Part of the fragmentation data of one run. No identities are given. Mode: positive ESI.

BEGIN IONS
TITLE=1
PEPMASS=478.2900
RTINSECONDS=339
81.067 8
170.994 13
175.102 7
230.039 15
294.801 10
294.951 18
295.159 8
303.054 12
311.293 10
319.108 11
337.264 20
337.280 15
338.268 17
351.228 11
362.112 9
362.162 10
391.254 8
396.123 13
397.112 11
435.318 11
436.154 10
436.184 8
437.184 9
439.239 10
439.283 100
440.285 25
441.099 10
459.242 13
END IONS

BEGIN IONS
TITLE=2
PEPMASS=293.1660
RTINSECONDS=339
111.051 42
119.089 37
129.069 38
135.083 31
136.994 32
137.097 72
138.130 31
149.134 33
151.111 60
159.120 30
163.115 63
165.122 76
167.900 31
169.120 47
212.111 37
213.020 36
221.132 37
229.204 31
251.207 46
253.050 42
253.088 42
254.051 31
259.214 86
275.199 93
276.238 40
277.199 41
277.220 100
293.169 72
END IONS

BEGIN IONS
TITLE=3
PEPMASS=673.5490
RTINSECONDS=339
83.089 12
89.061 10
166.066 17
184.076 100
205.128 9
231.229 12
241.197 9
317.163 23
321.244 29
363.118 31
375.255 9
385.076 12
394.950 16
414.162 9
427.089 9
455.125 11
457.181 17
502.163 11
509.489 9
519.932 21
531.403 11
548.283 15
581.377 36
589.119 14
633.178 18
637.455 16
655.450 13
658.472 10
END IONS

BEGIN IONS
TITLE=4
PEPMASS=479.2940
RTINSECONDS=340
145.024 6
184.075 5
259.063 5
337.258 6
337.275 26
338.275 7
339.796 12
353.246 11
355.291 8
364.984 9
389.200 10
407.078 8
436.248 6
437.245 6
438.267 7
439.279 100
440.287 40
441.280 6
441.305 6
461.234 5
461.340 6
465.292 5
477.702 6
479.289 52
END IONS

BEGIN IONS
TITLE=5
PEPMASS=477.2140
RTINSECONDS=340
263.237 2
306.281 5
337.274 43
338.276 10
477.217 100
END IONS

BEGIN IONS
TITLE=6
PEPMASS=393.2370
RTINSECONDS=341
109.103 27
145.100 20
152.970 15
163.152 19
190.171 19
203.177 19
240.145 47
253.192 16
254.866 21
292.817 39
304.219 17
323.260 20
347.180 25
349.170 61
351.156 32
351.173 18
351.224 25
353.137 27
353.178 100
354.076 18
354.126 28
355.153 26
355.189 42
361.216 32
375.266 25
377.243 31
377.263 26
377.285 29
END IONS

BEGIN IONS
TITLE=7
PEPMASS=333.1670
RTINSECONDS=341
81.070 47
91.056 36
95.089 34
105.067 36
107.086 100
121.101 33
128.990 33
133.094 36
149.132 47
156.979 65
163.149 39
165.023 51
165.156 34
172.088 32
175.147 30
225.113 51
235.026 46
240.267 32
251.046 57
261.228 31
267.095 92
287.133 33
291.088 48
291.194 84
293.194 64
300.189 31
319.266 56
331.124 37
END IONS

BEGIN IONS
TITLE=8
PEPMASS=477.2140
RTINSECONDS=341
306.279 10
337.274 100
338.277 19
477.219 44
END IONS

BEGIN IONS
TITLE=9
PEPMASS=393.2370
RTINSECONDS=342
97.063 21
123.116 22
171.105 14
171.118 19
173.145 11
187.150 12
202.164 10
219.107 29
225.172 12
242.195 16
261.179 23
274.207 14
313.150 10
323.229 10
337.250 17
351.156 34
352.152 12
352.177 13
353.172 100
353.212 13
354.215 14
355.176 24
355.217 88
358.356 15
360.118 12
374.155 11
375.243 20
375.265 12
END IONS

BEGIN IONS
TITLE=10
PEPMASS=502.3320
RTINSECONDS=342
121.104 3
203.184 3
234.061 3
263.122 3
355.219 3
373.208 3
385.190 3
400.997 3
419.136 5
426.276 3
439.332 3
443.256 4
444.275 3
457.290 3
458.235 10
459.236 3
459.262 3
461.231 4
463.008 3
465.310 8
467.320 5
483.299 5
485.290 3
485.319 6
487.278 3
487.306 3
487.347 4
502.326 100
END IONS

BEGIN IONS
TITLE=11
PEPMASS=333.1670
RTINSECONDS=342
91.057 48
93.068 57
108.046 63
131.082 41
133.102 54
157.098 67
161.134 58
170.995 90
172.994 67
173.141 38
179.073 40
185.009 89
187.004 81
194.113 89
209.128 47
215.044 53
217.050 63
225.116 97
251.050 46
277.259 65
282.068 43
291.100 52
291.153 91
293.046 100
293.141 66
294.042 44
299.275 41
331.120 49
END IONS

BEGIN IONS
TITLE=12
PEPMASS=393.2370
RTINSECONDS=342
93.070 26
156.852 15
191.176 21
213.165 15
267.032 19
269.186 14
271.940 25
278.099 22
286.077 14
293.226 15
313.094 21
315.165 14
323.180 19
335.162 24
351.127 24
351.160 43
352.159 38
353.176 100
354.185 37
355.122 14
355.217 58
374.268 20
375.233 18
375.268 14
379.223 19
379.273 25
END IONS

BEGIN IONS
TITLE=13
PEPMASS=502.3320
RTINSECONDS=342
95.087 4
109.068 4
134.106 5
149.101 5
157.103 7
171.110 6
173.132 4
174.990 4
221.149 5
261.104 5
289.261 5
317.205 4
342.005 4
373.175 5
385.328 5
403.957 5
406.290 4
444.287 5
459.237 9
461.266 4
462.238 6
465.303 6
470.327 6
485.324 5
487.259 4
487.300 6
502.327 100
END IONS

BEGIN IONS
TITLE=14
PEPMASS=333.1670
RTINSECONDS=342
83.077 39
131.090 50
133.104 40
153.089 34
170.009 71
170.992 50
171.002 57
172.991 53
185.020 66
187.008 40
188.011 33
197.006 38
199.025 76
200.018 44
205.046 35
239.064 52
241.271 44
251.070 58
251.097 33
272.210 45
277.080 34
291.153 49
292.229 45
293.040 42
293.220 32
295.185 100
315.213 32
331.124 49
END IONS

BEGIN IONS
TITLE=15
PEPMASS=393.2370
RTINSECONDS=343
119.090 38
145.099 33
157.101 37
210.876 29
215.138 31
262.074 28
269.188 36
296.097 39
301.181 30
304.118 34
311.115 34
315.164 81
335.233 30
349.205 28
351.132 39
351.163 29
351.309 66
353.164 65
353.217 40
354.144 55
354.168 71
355.183 38
356.146 38
375.170 42
375.263 28
376.286 100
377.285 28
379.225 34
END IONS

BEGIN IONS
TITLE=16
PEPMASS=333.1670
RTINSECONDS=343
119.085 40
130.081 38
138.095 94
167.074 61
172.988 68
181.037 37
185.004 79
187.008 63
187.146 51
197.006 39
209.022 100
209.129 68
211.030 45
239.062 61
253.042 73
263.188 53
275.074 50
292.229 91
293.046 39
293.213 82
295.155 36
295.176 65
295.190 56
END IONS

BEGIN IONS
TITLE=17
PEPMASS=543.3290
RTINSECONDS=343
203.054 5
373.184 100
374.188 20
381.263 8
END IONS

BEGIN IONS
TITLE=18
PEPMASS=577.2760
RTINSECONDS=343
154.999 14
156.970 16
156.980 16
157.017 16
159.114 22
169.014 18
170.996 21
185.011 24
199.062 19
218.979 56
220.974 20
227.058 44
229.054 32
278.998 100
279.998 19
280.993 37
287.079 68
289.072 24
347.096 35
349.101 21
376.990 20
391.105 17
391.300 22
398.192 17
407.121 61
408.118 16
409.120 26
513.893 17
END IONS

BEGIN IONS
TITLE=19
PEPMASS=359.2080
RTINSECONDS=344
97.105 14
98.990 24
149.096 14
161.125 12
191.120 28
250.137 16
279.070 100
279.224 29
280.071 24
285.133 14
296.337 20
301.174 23
302.185 17
302.204 13
317.173 17
317.234 46
318.125 15
318.213 18
321.144 14
334.153 14
341.247 19
343.179 14
354.362 19
END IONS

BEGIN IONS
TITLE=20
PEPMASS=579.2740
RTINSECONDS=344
97.103 37
158.978 47
159.012 78
160.855 100
170.995 39
172.988 47
176.966 33
178.960 39
187.031 38
220.967 43
229.055 30
280.009 35
280.271 33
280.996 98
289.081 74
313.269 33
318.913 60
335.211 40
340.321 47
349.103 60
364.257 45
372.186 35
409.124 52
459.215 38
466.233 34
533.222 52
539.245 52
564.412 44
END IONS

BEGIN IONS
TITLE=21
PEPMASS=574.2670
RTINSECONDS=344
157.017 29
182.974 23
184.130 30
218.979 31
221.096 25
227.055 23
229.074 28
233.981 32
256.167 23
259.095 27
259.202 30
270.092 65
275.996 86
277.001 52
278.999 59
284.087 32
287.074 69
343.151 100
344.151 37
347.106 29
385.159 27
389.116 44
404.116 38
407.123 95
449.252 24
485.111 30
534.306 22
574.260 44
END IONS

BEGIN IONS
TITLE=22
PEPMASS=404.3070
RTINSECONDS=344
109.102 38
122.072 43
159.121 45
189.138 48
211.152 65
213.171 39
249.164 48
261.110 45
264.069 39
301.971 63
317.183 66
321.250 41
332.142 80
333.274 39
346.118 53
346.133 47
347.132 83
362.245 44
363.162 38
363.248 39
364.132 100
365.126 40
366.154 80
367.171 91
373.236 42
375.199 47
388.372 92
389.279 70
END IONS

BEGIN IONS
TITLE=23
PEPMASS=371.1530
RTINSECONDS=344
55.018 40
181.051 31
195.007 35
201.168 22
202.169 30
266.993 60
269.070 29
290.080 21
303.277 21
311.295 72
322.101 31
327.145 40
327.194 33
329.121 42
329.170 32
330.125 26
330.255 56
331.120 33
331.140 64
332.134 54
332.152 100
333.135 65
333.151 95
333.174 25
333.200 50
334.155 23
352.357 29
353.176 19
END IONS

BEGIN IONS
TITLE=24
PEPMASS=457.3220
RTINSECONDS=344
133.066 24
142.128 33
149.137 25
156.990 25
165.096 22
165.138 28
202.139 35
231.050 30
244.218 31
247.163 40
287.203 24
317.953 27
337.204 51
365.218 25
375.127 93
375.146 30
415.257 22
417.150 32
417.178 33
418.143 25
418.197 24
421.314 29
439.282 37
439.323 100
440.307 40
441.265 25
441.329 44
442.347 36
END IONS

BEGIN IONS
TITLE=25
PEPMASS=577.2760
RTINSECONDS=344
107.089 65
143.101 63
184.077 69
193.054 41
220.956 35
278.701 37
279.000 100
289.076 51
335.215 39
338.230 49
338.273 68
343.151 42
351.189 39
369.175 69
377.242 57
495.206 46
532.148 47
537.221 63
537.319 34
539.147 90
539.247 70
542.490 41
551.569 45
560.107 35
560.306 68
END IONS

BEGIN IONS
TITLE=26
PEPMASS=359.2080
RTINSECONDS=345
135.934 45
161.142 40
163.142 48
176.972 55
184.077 61
185.122 56
204.095 44
208.058 48
227.192 43
234.141 48
277.092 44
277.160 77
285.140 48
288.071 68
296.333 100
305.203 52
317.078 46
317.171 57
318.164 44
318.238 51
320.147 67
325.176 74
329.172 46
340.324 50
345.267 49
355.155 61
END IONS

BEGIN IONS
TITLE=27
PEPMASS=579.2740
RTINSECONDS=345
184.167 65
197.086 45
228.974 47
264.272 37
289.063 100
293.170 34
336.886 91
337.162 36
340.321 52
347.164 39
363.119 74
371.158 51
393.658 40
432.125 39
435.255 42
450.083 34
481.439 43
545.224 54
558.256 39
561.321 58
562.528 35
563.343 36
564.365 58
564.484 37
579.273 86
END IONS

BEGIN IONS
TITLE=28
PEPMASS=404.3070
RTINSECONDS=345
85.062 22
133.104 39
171.121 48
187.924 26
223.156 30
240.104 25
269.235 23
295.175 28
317.185 32
319.669 43
321.225 47
321.249 38
358.283 38
362.136 26
363.176 26
364.134 100
364.948 34
365.135 62
365.157 26
365.192 50
366.146 25
367.149 24
387.247 26
388.246 24
388.349 26
END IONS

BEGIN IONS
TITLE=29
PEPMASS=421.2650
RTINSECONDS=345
99.085 29
123.116 50
124.042 74
149.135 35
165.092 100
166.096 26
197.131 31
201.164 40
205.122 34
217.122 65
218.123 24
248.199 30
253.190 49
255.138 52
271.164 35
283.263 83
284.259 30
284.274 27
333.178 26
340.329 33
349.133 32
366.347 38
381.278 28
383.169 31
395.285 39
404.331 31
404.372 26
407.289 64
END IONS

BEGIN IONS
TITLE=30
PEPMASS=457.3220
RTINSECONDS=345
93.072 11
124.111 9
133.100 9
161.131 8
169.096 8
175.111 16
210.130 13
215.143 9
233.154 8
261.145 12
263.165 29
275.163 8
329.250 11
337.207 18
385.138 13
386.149 9
415.184 8
417.172 100
417.232 14
418.176 21
421.305 10
423.328 16
439.300 28
439.327 46
439.367 8
440.326 11
441.341 23
457.327 88
END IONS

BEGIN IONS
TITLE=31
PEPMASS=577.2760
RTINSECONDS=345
104.102 32
104.109 100
107.047 31
151.106 34
167.012 48
184.074 56
193.056 62
254.066 28
256.023 33
337.166 46
349.237 79
369.161 34
377.065 43
390.157 43
394.037 41
395.190 41
414.275 38
454.928 28
457.254 87
507.296 48
521.110 29
522.126 37
533.310 34
537.266 58
558.119 48
558.272 30
560.509 41
561.334 31
END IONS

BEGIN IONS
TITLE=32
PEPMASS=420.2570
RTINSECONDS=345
81.072 28
123.114 25
124.040 72
124.130 32
145.103 31
159.116 30
165.094 52
175.051 50
184.172 35
203.109 41
217.127 28
231.138 49
265.196 100
269.158 30
279.214 26
279.236 42
283.266 80
284.263 50
295.201 40
300.287 29
341.226 29
341.319 26
345.047 30
366.339 62
367.336 28
392.356 36
393.345 37
404.368 87
END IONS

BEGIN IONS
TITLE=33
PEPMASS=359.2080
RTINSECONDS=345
117.069 28
160.092 28
176.023 47
188.064 25
193.841 21
235.958 24
239.164 19
243.178 20
250.109 21
252.125 37
259.088 22
259.104 31
278.069 29
279.071 25
279.141 22
293.218 20
296.336 19
302.190 21
313.016 30
314.024 20
315.197 21
317.216 24
318.231 100
318.261 22
319.238 21
321.181 33
321.255 30
335.241 22
END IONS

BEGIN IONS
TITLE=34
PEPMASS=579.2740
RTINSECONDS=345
133.098 80
155.068 41
156.924 38
169.006 38
184.076 74
196.135 100
205.003 66
279.053 58
314.282 52
316.107 42
333.205 62
340.315 43
357.232 85
405.072 52
406.221 43
410.165 58
459.239 48
468.360 37
486.145 42
505.255 54
511.332 42
523.250 43
536.350 41
537.108 58
549.495 40
564.303 81
564.371 55
571.222 37
END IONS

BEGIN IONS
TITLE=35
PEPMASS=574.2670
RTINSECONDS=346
104.108 14
131.085 33
187.101 12
203.144 11
228.069 14
285.149 13
294.138 13
339.163 12
344.140 21
351.157 11
370.912 11
384.093 16
402.981 12
405.102 12
408.759 16
413.166 13
432.345 13
434.147 20
494.228 22
500.131 21
511.341 24
517.184 29
518.190 12
528.195 14
545.415 14
548.741 100
552.387 21
557.333 17
END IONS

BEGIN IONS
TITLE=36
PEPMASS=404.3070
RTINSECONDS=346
95.087 87
109.103 57
119.085 85
121.100 81
184.073 51
212.121 53
227.074 71
261.164 59
271.229 64
284.196 70
290.108 74
307.243 54
308.115 63
310.092 67
346.115 64
365.140 52
365.188 72
365.223 57
366.214 68
366.366 62
367.228 100
379.344 53
386.287 51
387.244 58
387.265 53
388.361 60
389.236 64
END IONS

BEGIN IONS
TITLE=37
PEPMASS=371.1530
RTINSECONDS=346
116.107 45
168.013 21
171.115 41
239.061 31
266.999 29
283.001 27
283.118 39
283.172 57
293.137 23
296.166 25
316.214 29
329.144 28
329.204 34
330.125 23
330.165 31
331.180 70
332.134 71
332.186 22
333.123 100
333.153 84
333.203 61
334.153 27
335.232 38
340.331 27
353.243 32
353.354 23
357.083 24
362.766 38
END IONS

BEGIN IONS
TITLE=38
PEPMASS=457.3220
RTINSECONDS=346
93.068 7
107.084 7
119.084 9
121.099 8
151.074 9
173.095 12
173.133 8
184.072 8
203.182 7
207.101 12
209.117 9
231.139 11
261.151 10
263.167 61
283.169 7
327.239 10
343.227 7
373.121 8
385.149 8
405.299 7
417.169 14
418.165 7
423.322 22
439.316 43
440.324 22
441.334 27
443.369 7
457.329 100
END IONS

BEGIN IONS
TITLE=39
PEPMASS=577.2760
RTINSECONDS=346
104.109 100
133.085 47
190.969 63
263.255 57
275.204 43
297.108 43
297.229 46
300.284 61
344.172 45
349.129 40
350.991 68
394.205 38
395.339 44
396.094 66
407.205 39
446.071 46
454.174 34
454.429 44
502.226 37
512.243 51
516.193 62
531.221 35
537.239 87
539.234 37
544.275 46
544.385 35
559.413 36
560.478 50
END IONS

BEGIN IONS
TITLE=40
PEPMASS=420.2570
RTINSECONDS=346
81.071 34
119.084 75
145.102 46
165.089 52
173.132 61
203.106 41
209.085 41
217.114 31
217.128 33
225.163 47
257.084 41
259.154 34
283.253 54
283.266 56
285.078 57
291.208 39
313.122 46
329.065 92
339.238 58
340.322 58
363.256 36
392.350 85
393.354 33
402.288 36
403.331 64
404.348 100
405.303 68
405.374 52
END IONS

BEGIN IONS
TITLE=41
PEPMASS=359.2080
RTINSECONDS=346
105.075 57
123.112 21
165.066 24
197.094 23
199.102 25
199.148 19
222.997 56
240.166 28
255.004 67
279.072 36
312.112 29
317.210 100
317.223 96
318.123 36
318.205 38
318.743 43
319.157 21
319.190 31
320.251 41
321.099 67
321.205 44
342.155 28
342.213 44
344.200 50
345.152 39
END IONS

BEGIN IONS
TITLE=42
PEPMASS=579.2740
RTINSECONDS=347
170.156 32
187.089 38
220.981 29
223.151 33
252.129 35
257.202 49
258.142 30
297.113 31
328.157 32
335.191 30
348.935 49
375.141 32
415.201 32
432.198 31
497.187 64
511.262 69
522.531 100
535.354 78
536.555 30
541.285 55
543.392 33
560.498 34
563.355 40
564.376 39
END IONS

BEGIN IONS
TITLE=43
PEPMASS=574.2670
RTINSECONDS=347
159.112 76
163.037 58
173.136 54
185.026 57
215.115 43
223.177 53
261.066 48
272.205 46
316.209 59
325.229 57
338.154 48
339.293 62
343.149 99
347.101 43
355.162 67
385.154 100
423.208 51
528.609 51
529.355 58
530.236 78
533.195 72
544.323 50
557.306 45
559.272 43
END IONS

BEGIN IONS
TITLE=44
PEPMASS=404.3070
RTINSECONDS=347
91.858 65
116.060 28
171.118 39
217.085 36
259.218 31
270.149 68
271.208 43
288.165 44
319.216 41
325.125 38
334.153 79
334.329 27
362.176 65
363.200 29
364.119 30
365.125 35
365.202 33
366.133 56
367.139 38
371.180 32
385.228 36
387.245 100
389.279 40
END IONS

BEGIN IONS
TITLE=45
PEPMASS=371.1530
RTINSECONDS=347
123.082 27
135.120 21
171.082 45
172.119 100
201.125 29
203.011 55
206.047 22
209.113 25
229.092 20
231.079 34
271.204 27
290.185 45
293.076 28
311.704 33
316.237 20
329.127 27
330.135 44
331.122 61
331.195 25
333.157 63
333.186 49
337.177 29
339.266 25
340.108 20
341.327 19
345.206 28
356.337 20
357.239 20
END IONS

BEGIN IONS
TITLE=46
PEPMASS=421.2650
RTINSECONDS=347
123.045 28
124.042 70
124.990 33
135.041 28
159.117 39
231.135 27
237.168 32
239.070 34
257.076 46
257.089 34
269.074 32
269.222 25
271.205 36
285.078 40
293.251 24
309.220 30
320.074 28
333.180 58
339.180 39
357.181 24
365.133 35
379.170 27
379.255 36
392.227 34
393.108 25
403.272 27
405.300 45
421.264 100
END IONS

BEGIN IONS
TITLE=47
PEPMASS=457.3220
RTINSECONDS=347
119.087 46
256.213 13
277.211 9
293.073 7
324.119 11
325.111 8
327.078 8
327.118 11
327.136 10
366.126 13
371.132 15
372.136 7
373.130 100
374.133 33
375.110 10
375.130 41
376.121 7
391.141 7
411.128 19
413.130 8
413.146 8
414.115 40
415.114 23
417.121 77
418.121 15
418.136 7
419.115 31
439.319 19
END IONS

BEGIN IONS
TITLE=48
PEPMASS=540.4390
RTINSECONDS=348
123.118 4
283.264 20
340.322 100
341.324 21
366.335 4
END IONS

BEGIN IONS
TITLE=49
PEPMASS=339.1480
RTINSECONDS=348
95.091 15
131.084 8
157.099 13
191.016 8
199.153 8
212.111 18
218.961 8
221.896 11
229.198 10
232.130 18
239.140 8
257.047 10
259.050 19
262.138 11
265.163 10
281.191 10
283.267 100
284.268 27
290.170 10
291.146 10
297.183 26
297.248 11
299.121 8
301.076 35
308.168 8
321.256 11
325.122 11
END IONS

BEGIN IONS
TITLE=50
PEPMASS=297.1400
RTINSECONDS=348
143.086 31
147.087 20
157.104 21
159.119 22
161.136 19
181.100 30
185.098 35
185.134 76
195.118 32
199.110 36
209.136 24
210.130 22
215.025 23
223.109 37
223.146 25
225.137 36
237.128 22
241.123 63
241.161 25
251.182 56
252.186 35
253.159 20
255.140 67
255.184 26
262.169 22
269.190 100
270.193 23
279.166 19
END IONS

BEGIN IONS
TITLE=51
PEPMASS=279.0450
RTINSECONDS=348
95.089 12
105.069 5
114.093 5
119.087 6
201.046 100
202.053 15
217.014 5
245.225 13
263.242 11
END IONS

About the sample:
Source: Lecanicillium psalliotae
Acquired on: Xevo TQ MS
Medium: brown rice
Strain: H35
Title: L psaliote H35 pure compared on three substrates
